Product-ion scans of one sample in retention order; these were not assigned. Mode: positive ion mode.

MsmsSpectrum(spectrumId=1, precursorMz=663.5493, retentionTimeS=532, peaks={139.1508: 39, 216.8544: 33, 333.2667: 35, 334.2432: 51, 335.2930: 999, 336.2956: 222, 337.1392: 36, 337.2825: 46, 351.2878: 555, 352.2908: 160, 354.3016: 41, 367.2616: 33, 372.1619: 30, 488.4191: 31, 497.4488: 32, 508.3505: 31, 660.4288: 34, 661.4388: 35})

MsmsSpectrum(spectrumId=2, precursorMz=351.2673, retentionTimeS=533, peaks={100.0740: 177, 107.0881: 76, 111.1162: 80, 149.1393: 86, 217.1675: 103, 262.0948: 72, 282.3121: 100, 292.2701: 85, 292.3047: 97, 293.2846: 227, 302.2578: 243, 303.2651: 999, 304.2676: 171, 305.2725: 124, 310.3138: 75, 331.2956: 75, 333.2680: 100, 349.1856: 369})

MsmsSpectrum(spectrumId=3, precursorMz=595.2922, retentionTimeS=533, peaks={121.1073: 182, 263.1781: 179, 421.2383: 999, 422.2393: 396, 476.2574: 245, 479.2441: 502, 507.2636: 188, 522.2947: 805, 523.3036: 352, 524.2959: 185, 533.2545: 277, 534.2550: 202, 536.3290: 185, 566.2945: 387, 567.2939: 624, 568.3030: 358, 593.2702: 958, 593.5473: 219})

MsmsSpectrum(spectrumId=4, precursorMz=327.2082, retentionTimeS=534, peaks={121.1029: 299, 139.1103: 252, 150.1360: 386, 184.0978: 283, 195.1400: 268, 201.0397: 247, 247.2427: 257, 250.2217: 257, 265.2528: 396, 266.2516: 979, 268.2664: 314, 276.2036: 263, 285.2723: 350, 294.2820: 283, 311.1622: 242, 324.3254: 422, 325.2815: 422, 325.3269: 999})

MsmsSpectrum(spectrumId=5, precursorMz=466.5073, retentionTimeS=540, peaks={141.1384: 612, 174.0984: 530, 174.9395: 530, 214.2456: 459, 242.2852: 561, 266.2143: 561, 307.2023: 438, 329.2384: 418, 354.1746: 448, 356.0807: 428, 373.2058: 561, 375.8510: 408, 385.2619: 418, 427.2081: 408, 427.2556: 408, 463.2721: 999, 463.7751: 969, 464.2955: 734})

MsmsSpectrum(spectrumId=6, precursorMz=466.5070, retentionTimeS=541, peaks={126.0993: 328, 137.1325: 321, 155.1031: 307, 167.9377: 414, 172.1169: 278, 185.0411: 293, 242.2813: 378, 266.2078: 286, 328.2247: 557, 367.0893: 300, 383.0748: 293, 385.2592: 293, 391.4334: 443, 418.7913: 364, 427.2704: 314, 463.2942: 450, 463.7674: 999, 464.2815: 450})

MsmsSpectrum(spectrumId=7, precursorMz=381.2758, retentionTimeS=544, peaks={88.0503: 379, 93.0689: 387, 107.9668: 474, 109.1005: 999, 110.1087: 422, 127.1127: 431, 130.1617: 474, 135.1176: 387, 147.1138: 671, 159.1153: 379, 185.1330: 379, 217.0940: 439, 253.1938: 611, 313.1761: 448, 315.2253: 387, 337.2899: 396, 353.3376: 474, 365.3110: 439})

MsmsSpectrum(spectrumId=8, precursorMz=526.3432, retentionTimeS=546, peaks={65.9322: 51, 116.0726: 50, 129.0612: 50, 224.2006: 272, 225.2027: 90, 230.1434: 52, 252.1965: 999, 253.1996: 246, 270.2124: 63, 310.8362: 54, 366.2650: 420, 367.2708: 84, 372.2408: 510, 522.5919: 129, 522.6205: 117, 522.7554: 54, 523.5997: 500, 524.5988: 157})

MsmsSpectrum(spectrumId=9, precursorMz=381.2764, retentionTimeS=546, peaks={107.0820: 196, 109.1017: 367, 142.0712: 213, 143.1142: 243, 161.1321: 239, 171.1136: 192, 182.1112: 282, 183.1141: 286, 194.1021: 205, 215.1407: 230, 221.1319: 192, 221.1970: 192, 321.2198: 196, 323.2585: 213, 363.3040: 999, 364.3062: 307, 378.2890: 209, 379.2074: 201})

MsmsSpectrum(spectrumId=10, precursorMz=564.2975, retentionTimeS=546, peaks={264.9241: 602, 287.1723: 545, 292.1429: 670, 354.2364: 545, 362.9336: 579, 388.2128: 568, 428.2741: 545, 452.2234: 942, 459.1855: 545, 475.2554: 613, 503.2442: 999, 521.2389: 874, 522.2438: 794, 536.2207: 726, 537.2535: 931, 561.3823: 760, 561.4276: 658, 562.5954: 624})

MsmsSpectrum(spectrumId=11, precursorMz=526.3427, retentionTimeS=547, peaks={116.0735: 161, 127.1496: 72, 224.2013: 407, 225.2003: 233, 232.1718: 75, 239.2427: 89, 252.1954: 999, 253.1990: 177, 254.2024: 101, 270.2086: 79, 270.3241: 66, 366.2638: 331, 367.2675: 160, 372.2400: 690, 373.2435: 127, 523.3469: 69, 523.6031: 567, 524.6002: 135})

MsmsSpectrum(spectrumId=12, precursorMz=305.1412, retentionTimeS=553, peaks={105.0678: 716, 136.1235: 733, 139.1461: 649, 141.9789: 583, 147.1359: 999, 148.1198: 649, 149.0232: 700, 156.8875: 666, 158.9689: 866, 161.1272: 633, 217.2001: 866, 245.1062: 700, 262.2950: 716, 285.2103: 899, 289.3106: 733, 303.1053: 649, 303.1295: 716, 303.1629: 649})

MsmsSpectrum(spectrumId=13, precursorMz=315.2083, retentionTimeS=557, peaks={95.0875: 470, 122.1056: 417, 151.1470: 291, 158.1908: 291, 213.0766: 306, 236.7469: 395, 245.1932: 268, 255.1046: 268, 257.2668: 485, 267.2021: 298, 270.1599: 283, 272.2672: 999, 277.2761: 313, 290.2799: 246, 294.2822: 417, 313.2164: 350})

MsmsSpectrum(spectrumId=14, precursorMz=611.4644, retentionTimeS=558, peaks={165.1137: 95, 287.1688: 108, 315.2290: 126, 421.2448: 197, 476.2428: 124, 480.2489: 104, 493.2642: 120, 508.2915: 102, 511.3866: 100, 522.2928: 122, 523.2895: 135, 536.3939: 108, 565.1104: 100, 565.4746: 118, 581.3121: 222, 583.3285: 131, 593.5090: 145, 609.3422: 999})

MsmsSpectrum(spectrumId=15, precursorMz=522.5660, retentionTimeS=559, peaks={131.0715: 500, 184.8859: 799, 185.8936: 500, 193.1222: 540, 303.2631: 820, 320.8582: 510, 331.2163: 559, 333.2761: 480, 350.2114: 809, 423.2168: 470, 452.2076: 820, 479.2703: 559, 479.3086: 500, 480.2586: 660, 484.2102: 529, 494.5175: 529, 519.3262: 500, 520.5781: 999})

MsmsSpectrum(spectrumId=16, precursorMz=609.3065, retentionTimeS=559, peaks={171.1163: 215, 207.1019: 236, 317.2245: 261, 333.2069: 303, 421.2394: 506, 422.2408: 232, 436.2477: 464, 476.2554: 464, 480.2520: 312, 507.2704: 527, 522.2935: 999, 523.3110: 594, 536.3710: 211, 553.2783: 261, 563.3668: 240, 581.3133: 910, 582.3163: 485, 594.5129: 291})

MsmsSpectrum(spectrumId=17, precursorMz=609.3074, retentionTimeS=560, peaks={421.2396: 999, 422.2425: 213, 423.2415: 222, 435.2513: 213, 436.2514: 176, 476.2491: 327, 493.2578: 367, 494.2697: 358, 507.2810: 261, 521.2949: 169, 522.2946: 700, 523.2973: 288, 535.2958: 187, 536.3171: 165, 553.2669: 301, 581.3130: 964, 582.3120: 492, 606.3853: 195})

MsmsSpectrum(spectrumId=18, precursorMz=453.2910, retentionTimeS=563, peaks={95.0837: 734, 168.8053: 671, 178.0161: 750, 180.1086: 671, 189.0165: 734, 191.0927: 750, 320.8671: 859, 327.0836: 906, 329.1305: 671, 367.7381: 750, 377.3031: 718, 381.2940: 999, 382.3358: 671, 423.2701: 702, 434.3066: 671, 435.3188: 702, 451.3091: 687, 451.3452: 671})

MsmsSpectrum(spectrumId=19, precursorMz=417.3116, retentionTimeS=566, peaks={111.0482: 234, 133.1029: 234, 135.0833: 275, 149.1019: 238, 175.1110: 417, 191.1073: 509, 192.1584: 243, 219.2101: 444, 223.1482: 275, 237.1573: 234, 241.1628: 234, 249.1970: 234, 357.3134: 238, 381.3092: 348, 382.3215: 408, 399.3242: 999, 400.3257: 431, 414.3250: 243})

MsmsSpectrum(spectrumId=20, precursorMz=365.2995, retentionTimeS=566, peaks={95.0848: 390, 107.0922: 261, 109.1049: 248, 137.1303: 215, 142.0782: 335, 149.0168: 257, 157.1047: 999, 158.1083: 358, 158.9708: 243, 159.1191: 371, 183.1274: 229, 197.1379: 211, 225.1678: 197, 226.9630: 261, 252.8851: 220, 305.1554: 192, 348.1739: 225, 363.2903: 229})

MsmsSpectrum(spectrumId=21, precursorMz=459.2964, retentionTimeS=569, peaks={115.9676: 269, 124.1011: 359, 132.0526: 275, 150.1361: 245, 155.0883: 251, 197.0261: 287, 228.9600: 275, 259.1593: 245, 315.1901: 245, 322.9764: 293, 372.1651: 359, 378.3159: 251, 393.2021: 293, 411.3215: 269, 428.2204: 263, 455.8065: 365, 456.2886: 999, 457.3636: 748})

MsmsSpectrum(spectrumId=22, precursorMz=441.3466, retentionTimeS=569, peaks={97.1001: 456, 109.1069: 417, 123.0793: 441, 135.1201: 386, 137.1349: 693, 147.1156: 850, 149.0925: 999, 151.1079: 441, 161.1315: 598, 173.1327: 464, 177.1650: 425, 215.1844: 520, 233.1945: 606, 247.1910: 417, 287.2353: 527, 297.2555: 386, 437.3298: 441, 438.3444: 566})

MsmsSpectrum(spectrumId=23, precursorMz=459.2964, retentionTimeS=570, peaks={164.8940: 741, 184.9087: 693, 189.0410: 693, 230.0482: 741, 299.9406: 789, 329.2458: 709, 341.3033: 628, 343.2799: 628, 391.1622: 628, 393.2041: 821, 399.2264: 741, 413.2445: 612, 420.2015: 999, 423.3681: 644, 425.2697: 677, 438.4291: 886, 440.3641: 693, 457.3672: 805})

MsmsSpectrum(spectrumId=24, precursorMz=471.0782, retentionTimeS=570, peaks={116.0533: 304, 118.0616: 304, 129.9827: 317, 136.1280: 290, 172.1145: 999, 174.1117: 425, 175.1170: 385, 204.0923: 317, 218.0805: 337, 226.9476: 317, 247.2412: 317, 250.1559: 344, 268.0224: 331, 270.0620: 398, 288.0191: 391, 329.2495: 283, 373.7098: 331, 467.5450: 290})

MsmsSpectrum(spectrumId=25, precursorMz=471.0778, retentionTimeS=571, peaks={116.0521: 370, 128.1436: 162, 129.9871: 89, 172.1160: 999, 173.1161: 100, 226.9494: 79, 268.0210: 85, 284.0217: 89, 286.0336: 130, 288.0370: 140, 316.2222: 82, 395.1569: 218, 401.2839: 97, 466.5308: 162, 467.3262: 183, 467.5396: 211, 468.5359: 93, 469.2910: 324})

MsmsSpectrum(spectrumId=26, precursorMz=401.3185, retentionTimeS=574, peaks={119.0861: 128, 135.1153: 171, 146.1038: 146, 147.1172: 139, 171.1173: 149, 175.1084: 130, 177.1312: 141, 193.1246: 137, 253.1915: 168, 257.1876: 158, 355.3351: 159, 357.3124: 267, 365.3218: 405, 366.3202: 143, 383.3293: 999, 384.3314: 264, 385.3332: 134, 399.2119: 213})

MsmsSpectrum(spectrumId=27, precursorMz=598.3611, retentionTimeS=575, peaks={109.0673: 348, 135.0806: 278, 223.0290: 304, 386.2898: 392, 429.8600: 297, 445.2700: 278, 461.7847: 348, 463.2051: 304, 563.8098: 361, 570.5473: 272, 578.5110: 341, 583.2532: 285, 585.1142: 323, 587.4168: 278, 587.9202: 493, 595.3800: 999, 595.9155: 519, 596.3913: 481})

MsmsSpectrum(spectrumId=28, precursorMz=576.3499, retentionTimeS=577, peaks={108.0745: 575, 153.1272: 712, 158.9701: 643, 167.1447: 643, 223.0413: 630, 227.1755: 684, 249.1908: 821, 263.1235: 903, 301.2202: 726, 370.9535: 671, 379.2880: 726, 381.2907: 862, 382.3096: 999, 409.2222: 671, 469.2975: 712, 503.3116: 684, 565.9054: 698, 573.8983: 671})

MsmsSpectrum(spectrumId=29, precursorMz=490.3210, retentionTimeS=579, peaks={168.1028: 793, 214.9596: 741, 216.9213: 827, 242.2548: 775, 267.9700: 775, 270.3200: 810, 287.0473: 775, 287.9581: 775, 302.1945: 999, 333.1777: 775, 370.8190: 947, 412.2498: 758, 423.8304: 741, 425.3062: 741, 431.3796: 793, 449.3359: 793, 451.3742: 758, 487.7491: 758})

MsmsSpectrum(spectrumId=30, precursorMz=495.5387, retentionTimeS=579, peaks={118.0918: 524, 122.0990: 670, 158.9674: 914, 209.1654: 560, 226.9499: 926, 240.2678: 511, 268.2046: 609, 294.9445: 670, 357.1402: 536, 367.1693: 560, 422.3163: 560, 453.8037: 511, 455.1312: 743, 457.2942: 621, 463.2792: 694, 479.3842: 536, 492.5470: 536, 493.3161: 999})

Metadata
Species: Cyanobacteria
Instrument: maXis
Preparation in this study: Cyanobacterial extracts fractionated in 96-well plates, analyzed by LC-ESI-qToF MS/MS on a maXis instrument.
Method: LC-ESI-qToF MS/MS, maXis
Dataset: Cyanobacteria
Repository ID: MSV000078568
